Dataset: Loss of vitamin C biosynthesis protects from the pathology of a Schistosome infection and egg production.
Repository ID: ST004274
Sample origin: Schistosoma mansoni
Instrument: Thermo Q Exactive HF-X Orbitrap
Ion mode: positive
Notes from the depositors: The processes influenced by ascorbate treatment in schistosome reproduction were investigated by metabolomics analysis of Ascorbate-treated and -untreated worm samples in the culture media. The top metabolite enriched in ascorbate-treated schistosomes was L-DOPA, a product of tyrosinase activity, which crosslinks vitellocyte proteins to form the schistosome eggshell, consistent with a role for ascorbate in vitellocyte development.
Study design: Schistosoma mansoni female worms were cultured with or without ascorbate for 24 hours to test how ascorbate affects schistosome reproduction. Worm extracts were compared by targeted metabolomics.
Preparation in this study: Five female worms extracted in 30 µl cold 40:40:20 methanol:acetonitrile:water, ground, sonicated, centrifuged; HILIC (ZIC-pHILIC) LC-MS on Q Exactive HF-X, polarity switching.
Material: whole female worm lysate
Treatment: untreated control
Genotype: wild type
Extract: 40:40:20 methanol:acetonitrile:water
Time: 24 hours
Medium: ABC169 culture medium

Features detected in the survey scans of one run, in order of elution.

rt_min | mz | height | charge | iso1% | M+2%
14.29 | 199.180 | 1.2e5 | - | - | -
14.29 | 185.092 | 1.1e5 | - | - | -
14.29 | 257.967 | 9.9e4 | - | - | -
14.29 | 274.993 | 6.6e4 | - | - | -
14.29 | 370.981 | 5.3e4 | - | - | -
14.29 | 93.044 | 5.2e4 | - | - | -
14.29 | 194.102 | 4.9e4 | - | - | -
14.29 | 157.133 | 4.8e4 | - | - | -
14.31 | 84.044 | 6.3e5 | - | - | -
14.31 | 114.091 | 5.5e5 | - | - | -
14.31 | 149.023 | 4.9e5 | - | - | -
14.31 | 162.034 | 4.8e5 | - | - | -
14.31 | 126.055 | 2.9e5 | - | - | -
14.31 | 128.953 | 2.6e5 | - | - | -
14.31 | 144.927 | 2.4e5 | - | - | -
14.31 | 131.081 | 2.3e5 | - | - | -
14.31 | 124.087 | 1.7e5 | - | - | -
14.31 | 295.102 | 1.4e5 | - | - | -
14.31 | 221.016 | 1.1e5 | - | - | -
14.31 | 143.081 | 1.0e5 | - | - | -
14.31 | 83.049 | 8.1e4 | - | - | -
14.31 | 104.992 | 7.8e4 | - | - | -
14.31 | 88.021 | 7.3e4 | - | - | -
14.31 | 205.047 | 6.4e4 | - | - | -
14.31 | 207.017 | 6.4e4 | - | - | -
14.31 | 148.116 | 5.6e4 | - | - | -
14.31 | 181.096 | 5.3e4 | - | - | -
14.31 | 950.931 | 5.2e4 | - | - | -
14.31 | 153.064 | 5.2e4 | - | - | -
14.31 | 257.148 | 5.1e4 | - | - | -
14.35 | 110.071 | 2.0e6 | - | - | -
14.35 | 171.112 | 1.7e6 | - | - | -
14.35 | 131.118 | 1.5e6 | - | - | -
14.35 | 96.063 | 2.2e5 | - | - | -
14.37 | 275.977 | 2.0e5 | - | - | -
14.37 | 117.102 | 7.4e4 | - | - | -
14.39 | 90.055 | 1.2e6 | - | - | -
14.39 | 144.023 | 2.1e5 | - | - | -
14.39 | 280.982 | 1.0e5 | - | - | -
14.39 | 108.044 | 7.4e4 | - | - | -
14.39 | 193.133 | 6.4e4 | - | - | -
14.39 | 202.179 | 5.7e4 | - | - | -
14.39 | 331.044 | 5.4e4 | - | - | -
14.39 | 262.977 | 4.8e4 | - | - | -
14.41 | 445.118 | 1.2e6 | - | - | -
14.41 | 222.000 | 6.3e5 | - | - | -
14.41 | 463.145 | 3.1e5 | - | - | -
14.41 | 402.178 | 3.0e5 | 1 | 28 | -
14.41 | 223.063 | 2.8e5 | - | - | -
14.41 | 298.943 | 2.3e5 | - | - | -
14.41 | 464.142 | 2.3e5 | - | - | -
14.41 | 452.879 | 1.7e5 | - | - | -
14.41 | 355.068 | 1.7e5 | - | - | -
14.41 | 369.120 | 1.2e5 | - | - | -
14.41 | 405.197 | 1.1e5 | - | - | -
14.41 | 212.102 | 1.1e5 | - | - | -
14.41 | 141.065 | 8.3e4 | - | - | -
14.41 | 140.001 | 7.5e4 | - | - | -
14.41 | 382.043 | 7.0e4 | - | - | -
14.41 | 83.049 | 6.1e4 | - | - | -
14.41 | 190.107 | 6.0e4 | - | - | -
14.41 | 391.283 | 5.3e4 | - | - | -
14.43 | 385.152 | 1.5e5 | 1 | 30 | -
14.43 | 239.094 | 1.4e5 | - | - | -
14.43 | 430.087 | 1.3e5 | - | - | -
14.43 | 221.084 | 1.3e5 | - | - | -
14.43 | 118.084 | 1.2e5 | - | - | -
14.43 | 546.397 | 1.1e5 | - | - | -
14.43 | 225.397 | 8.8e4 | - | - | -
14.43 | 118.111 | 8.6e4 | - | - | -
14.43 | 145.097 | 7.7e4 | - | - | -
14.43 | 313.174 | 6.3e4 | - | - | -
14.43 | 134.044 | 6.2e4 | - | - | -
14.43 | 199.038 | 5.4e4 | - | - | -
14.43 | 72.081 | 4.9e4 | - | - | -
14.45 | 104.070 | 2.5e6 | - | - | -
14.45 | 213.098 | 5.5e5 | - | - | -
14.45 | 214.090 | 3.3e5 | - | - | -
14.45 | 118.062 | 1.3e5 | - | - | -
14.45 | 194.081 | 7.1e4 | - | - | -
14.45 | 200.128 | 6.5e4 | - | - | -
14.45 | 204.994 | 5.9e4 | - | - | -
14.45 | 167.048 | 5.9e4 | - | - | -
14.45 | 244.190 | 5.8e4 | - | - | -
14.47 | 313.142 | 2.0e5 | 1 | 24 | -
14.47 | 372.100 | 1.2e5 | - | - | -
14.47 | 258.021 | 8.4e4 | - | - | -
14.47 | 317.933 | 7.6e4 | - | - | -
14.47 | 284.221 | 6.8e4 | - | - | -
14.47 | 133.060 | 6.8e4 | - | - | -
14.47 | 168.065 | 4.8e4 | - | - | -
14.47 | 153.065 | 4.5e4 | - | - | -
14.49 | 234.076 | 5.2e5 | - | - | -
14.49 | 250.050 | 5.0e5 | - | - | -
14.49 | 203.060 | 2.3e5 | - | - | -
14.49 | 264.011 | 1.8e5 | - | - | -
14.49 | 118.089 | 1.4e5 | - | - | -
14.49 | 246.205 | 1.3e5 | - | - | -
14.49 | 335.944 | 1.3e5 | - | - | -
14.49 | 346.980 | 9.5e4 | - | - | -
14.49 | 193.001 | 8.2e4 | - | - | -
14.49 | 194.084 | 7.1e4 | - | - | -
14.49 | 508.001 | 6.9e4 | - | - | -
14.49 | 142.086 | 6.8e4 | - | - | -
14.49 | 438.840 | 6.8e4 | - | - | -
14.49 | 124.058 | 6.6e4 | - | - | -
14.49 | 297.081 | 6.1e4 | - | - | -
14.49 | 156.065 | 6.1e4 | - | - | -
14.49 | 169.096 | 5.9e4 | - | - | -
14.49 | 130.097 | 5.3e4 | - | - | -
14.49 | 572.825 | 5.1e4 | - | - | -
